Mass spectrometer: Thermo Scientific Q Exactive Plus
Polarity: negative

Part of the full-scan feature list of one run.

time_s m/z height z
588 112.986 1.2e6 -
588 89.025 1.2e6 -
593 442.191 1.9e6 1
594 469.281 1.7e6 1
596 112.986 1.2e6 -
604 468.215 9.8e5 1
607 112.986 1.2e6 -
608 407.281 8.2e6 1
608 453.286 4.8e6 1
609 89.025 1.3e6 -
614 89.025 1.2e6 -
618 112.986 1.2e6 -
622 89.025 1.1e6 -
623 112.986 1.2e6 -
624 89.025 1.1e6 -
628 112.986 1.3e6 -
630 426.196 3.0e6 1
634 112.986 1.3e6 -
635 89.025 1.2e6 -
640 487.238 2.4e6 1
640 89.025 1.2e6 -
640 269.046 1.8e6 1
645 469.228 1.9e6 1
647 469.282 1.4e6 1
651 471.243 6.1e6 1
654 89.025 1.1e6 -
658 345.229 1.2e6 1
661 469.228 5.3e6 1
663 89.025 1.1e6 -
665 587.289 1.1e6 -
666 89.025 1.3e6 -
667 453.287 5.5e7 1
667 407.281 4.5e7 1
667 815.593 7.7e6 1
667 470.277 3.4e6 1
667 492.298 2.2e6 1
667 475.269 1.7e6 1
667 837.600 1.0e6 1
667 443.258 9.7e5 1
670 112.986 1.4e6 -
670 500.282 1.3e6 1
673 487.239 1.0e7 1
675 397.207 1.4e6 1
676 357.063 9.2e6 1
677 89.025 1.2e6 -
677 405.266 8.1e6 1
677 451.271 3.6e6 1
679 329.235 1.6e6 1
680 453.287 1.2e6 1
680 407.282 1.2e6 1
680 401.089 2.8e7 1
686 491.121 2.5e7 1
686 112.986 1.8e6 -
686 508.111 1.4e6 1
686 89.025 1.2e6 -
686 375.186 1.2e6 1
687 469.228 1.2e7 1
687 467.213 1.6e6 1
687 445.116 1.1e6 1
690 531.302 1.5e6 1
691 569.335 3.1e6 1
691 535.148 2.3e6 1
694 469.229 1.2e7 1
695 579.174 1.9e6 1
696 481.319 2.8e6 1
698 471.244 3.9e6 1
698 343.047 3.7e6 1
698 623.201 1.8e6 1
699 453.288 1.1e7 1
699 407.282 9.5e6 1
699 146.967 1.1e6 -
701 667.227 1.4e6 1
701 553.323 1.1e6 1
703 711.254 1.2e6 1
703 393.267 9.9e5 1
704 755.302 9.9e5 1
706 513.291 1.0e6 1
707 405.266 8.1e7 1
707 451.272 6.4e7 1
707 811.563 1.6e7 1
707 531.302 2.3e6 1
707 490.283 2.0e6 1
707 468.262 1.7e6 1
707 473.254 1.7e6 1
707 441.243 1.0e6 1
707 833.546 1.0e6 1
708 427.218 1.1e6 1
709 556.334 1.0e6 1
709 146.967 1.0e6 -
712 495.335 9.9e5 1
713 464.221 3.5e6 1
714 418.216 1.4e6 1
714 513.292 9.9e5 1
717 471.244 7.1e6 1
718 387.289 1.1e6 1
720 146.967 1.0e6 -
720 453.288 3.2e6 1
723 334.262 1.2e6 1
724 553.341 2.0e6 1
724 112.986 2.0e6 -
724 286.240 1.1e6 1
724 146.967 9.8e5 -
725 483.335 1.3e7 1
725 190.929 1.1e6 -
727 227.130 2.5e6 1
730 515.307 4.1e6 1
730 329.235 2.1e6 1
731 227.130 8.3e6 1
731 465.324 1.3e6 1
733 311.188 3.4e6 1
733 497.351 2.8e6 1
733 116.929 1.5e6 -
733 379.078 1.5e6 1
734 453.288 1.4e8 1
734 407.282 1.0e8 1
734 815.595 7.4e7 1
734 470.278 5.1e6 1
734 90.622 3.8e6 -
734 837.602 3.5e6 1
734 492.299 3.4e6 1
734 90.733 2.0e6 -
734 443.259 1.8e6 1
734 90.620 1.1e6 -
734 353.085 1.1e6 1
734 231.933 1.0e6 -
734 475.270 2.1e6 1
734 861.573 1.3e6 1
735 453.235 1.0e7 1
739 315.256 1.4e6 1
740 437.293 1.9e7 1
740 497.351 4.2e6 1
740 391.287 2.0e6 1
740 146.967 1.2e6 -
741 549.107 9.4e6 1
742 515.307 9.2e6 1
744 593.133 1.6e7 1
744 293.177 1.8e6 1
744 591.322 3.5e7 1
744 613.303 1.1e6 1
744 654.317 1.1e6 1
746 683.165 3.9e6 1
746 443.091 1.3e6 1
748 279.110 1.3e6 -
748 417.098 1.1e6 1
749 215.166 2.1e6 1
749 459.205 2.3e6 1
754 465.324 2.0e6 1
756 537.328 2.7e6 1
758 435.277 2.8e6 1
758 287.224 1.4e6 1
758 116.929 1.2e6 -
761 239.130 3.1e6 1
761 383.079 1.9e6 1
763 101.981 1.5e6 -
763 124.002 9.7e5 -
764 459.205 1.4e7 1
764 112.986 3.3e6 -
764 116.929 1.6e6 -
764 507.103 1.5e6 1
764 190.929 1.5e6 1
764 498.216 1.0e6 1
766 194.083 3.1e6 1
767 741.149 1.6e6 1
768 313.240 1.7e6 1
769 406.265 1.1e6 1
770 489.133 1.8e6 1
770 785.199 1.2e6 1
775 116.929 1.1e6 -
776 112.986 2.5e6 -
777 553.145 1.6e6 1
780 537.328 3.3e6 1
780 783.604 2.4e6 1
781 437.293 3.0e7 1
781 391.287 3.3e6 1
781 459.275 1.9e6 1
781 116.929 1.4e6 -
781 476.304 1.0e6 1
781 481.355 8.7e6 1
781 497.296 1.1e6 1
782 112.986 2.7e6 -
782 617.158 1.4e6 1
785 112.986 2.8e6 -
785 315.255 2.5e6 1
785 553.145 1.2e6 1
787 334.207 1.7e6 1
788 533.122 3.7e6 1
789 415.283 1.5e7 1
790 617.158 1.1e6 1
792 597.135 4.6e6 1
792 265.149 3.7e6 1
792 636.146 1.3e6 1
792 481.355 4.2e6 1
792 309.154 1.3e6 1
793 499.312 1.7e6 1
794 449.329 1.5e6 1
794 495.335 1.1e6 1
795 295.229 2.3e6 1
796 661.147 2.1e6 1
798 452.280 2.6e6 1
799 510.291 1.4e6 1
799 725.160 1.2e6 1
799 271.229 2.5e7 1
799 339.216 1.7e6 1
799 533.122 1.3e6 1
800 597.135 5.3e6 1
800 636.146 1.3e6 1
802 112.986 3.3e6 -
803 481.355 1.0e6 1
803 661.147 4.2e6 1
803 700.158 1.4e6 1
804 429.298 8.5e6 1
806 725.160 2.0e6 1
806 116.929 1.2e6 -
808 764.193 1.2e6 1
808 233.155 5.3e6 1
808 112.986 3.4e6 -
808 116.929 1.3e6 -
809 243.197 1.2e6 1
810 789.196 1.3e6 1
810 436.285 1.3e6 1
815 297.244 4.4e7 1
815 365.232 2.4e6 1
815 661.147 1.3e6 1
816 328.250 1.8e6 1
816 84.009 9.9e5 -
817 725.160 1.3e6 1
818 285.244 6.6e6 1
825 257.213 1.5e6 1
827 84.009 1.0e6 -
827 112.986 4.1e6 -
828 124.002 1.1e6 1
830 311.203 9.7e5 1
831 347.173 1.2e7 1
831 386.184 1.5e6 1
832 250.146 2.5e6 1
832 342.266 1.7e6 1
835 84.009 1.6e6 -
836 116.929 1.9e6 -
837 299.260 5.1e8 1
837 599.527 3.3e7 1
837 367.247 6.2e6 1
837 345.265 4.9e6 1
837 621.509 4.6e6 1
837 100.934 1.9e6 -
837 335.237 3.2e6 1
837 311.169 1.6e6 -
841 407.292 1.5e6 1
842 368.281 8.2e6 1
844 309.175 1.1e6 1
845 297.244 2.0e7 1
845 343.250 1.1e6 1
845 365.232 9.8e5 1
846 271.229 1.4e6 1
851 271.229 7.9e6 1
852 305.177 6.8e6 1
852 84.009 1.4e6 -
854 477.344 2.6e6 1
856 403.286 1.4e6 1
856 116.929 1.0e6 -
857 313.276 1.8e6 1
857 326.271 9.7e5 1
860 481.300 1.2e6 1
864 112.986 3.7e6 -
866 271.228 9.9e5 1
867 84.009 1.4e6 -
868 285.244 2.0e6 1
869 84.009 2.1e6 -
870 116.929 2.5e6 -
870 115.921 2.4e6 -
870 144.924 1.6e6 1
871 327.234 3.5e6 1
871 84.009 3.3e6 1
873 370.297 1.7e6 1
875 339.234 1.6e7 1
877 327.291 1.9e6 1
878 84.009 2.0e6 -
880 481.300 5.1e6 1
882 106.041 1.4e6 -
886 84.009 2.3e6 -
886 112.986 3.2e6 -
887 115.921 2.8e6 -
887 100.934 2.0e6 -
888 144.924 1.5e6 -
888 116.929 1.1e6 -
889 84.009 2.0e6 -
889 106.041 1.0e6 -
892 293.180 1.7e6 1
894 106.041 1.1e6 -
896 106.041 1.6e6 -
897 84.009 3.5e6 1
897 362.238 1.5e6 1
898 112.986 4.4e6 1
898 124.002 2.3e6 1
898 101.981 1.1e6 -
898 325.185 1.0e6 1
898 84.991 1.0e6 1
898 191.008 9.8e5 1
899 100.934 1.9e6 -
900 112.986 4.0e6 -
907 112.986 3.5e6 -
911 106.041 1.3e6 -
913 84.009 1.6e6 -
913 100.934 1.7e6 -
914 394.333 1.3e6 1
915 100.934 1.7e6 -
915 106.041 1.1e6 -
917 112.986 3.0e6 -
917 84.009 1.8e6 -
919 84.009 1.7e6 1
920 84.009 1.7e6 1
920 106.041 1.2e6 1
923 84.009 1.7e6 -
924 84.009 1.6e6 -
929 84.009 1.6e6 -
930 112.986 2.3e6 -
930 106.041 2.1e6 1
930 84.009 1.7e6 -
931 84.009 1.7e6 -
932 84.009 1.7e6 1
933 84.009 1.8e6 1
939 115.921 1.2e6 -
940 84.009 1.7e6 -
944 84.009 1.4e6 -
947 84.009 1.4e6 -
950 84.009 1.6e6 -
953 84.009 2.9e6 1
955 84.009 3.1e6 -
959 84.009 1.8e6 1
962 84.009 1.6e6 -
964 115.921 1.7e6 1
964 100.934 1.1e6 -
965 465.305 1.7e6 1
966 115.921 1.7e6 1
968 106.041 1.1e6 -
972 84.009 1.7e6 -
977 84.009 1.6e6 -
982 84.009 1.6e6 -
985 84.009 1.5e6 -
985 106.041 1.1e6 -
989 84.009 1.5e6 -
990 106.041 1.7e6 1
992 84.009 2.7e6 1
994 84.009 2.0e6 -
997 84.009 3.7e6 1
997 169.026 1.3e6 1
997 115.921 1.2e6 -
998 112.986 1.7e6 -
1002 106.041 1.0e6 -
1003 84.009 2.1e6 1
1009 84.009 1.4e6 -
1009 106.041 9.8e5 1
1011 84.009 1.3e6 -
1012 106.041 1.3e6 -
1014 106.041 1.1e6 -
1019 84.009 1.2e6 1
1021 84.009 1.1e6 -
1023 112.986 2.0e6 -
1029 106.041 1.2e6 -
1032 106.041 1.5e6 -
1032 84.009 1.3e6 1
1040 84.009 1.1e6 -
1044 112.986 2.7e6 -
1052 124.002 1.8e6 -
1064 106.041 1.4e6 -
1066 106.041 1.1e6 1
1069 84.009 9.7e5 -
1074 115.921 1.9e6 -
1076 106.041 2.2e6 1
1077 84.009 1.0e6 -
1079 100.934 2.1e6 -
1080 144.923 1.8e6 -
1081 100.934 2.4e7 -
1081 115.921 1.3e7 -
1081 144.923 1.1e7 1
1081 146.966 3.0e6 -
1081 101.934 2.7e6 1
1081 183.934 2.1e6 1
1081 99.926 1.7e6 1
1081 129.976 1.6e6 -
1081 116.921 1.5e6 1
1081 145.924 1.3e6 1
1081 98.939 1.1e6 -
1082 112.986 1.1e8 1
1082 134.895 5.2e6 -
1082 136.892 1.6e6 -
1082 197.963 1.1e6 -
1082 101.981 1.1e6 -
1083 465.304 7.8e6 1
1083 265.148 1.4e6 1
1083 94.981 1.3e6 -
1083 325.184 1.2e6 1
1083 481.300 1.1e6 1
1083 339.200 1.1e6 1
1084 248.961 1.3e7 1
1084 316.948 1.2e7 1
1084 384.936 6.9e6 -
1084 180.973 6.8e6 1
1084 452.923 4.9e6 -
1084 102.957 3.4e6 -
1084 520.911 3.3e6 -
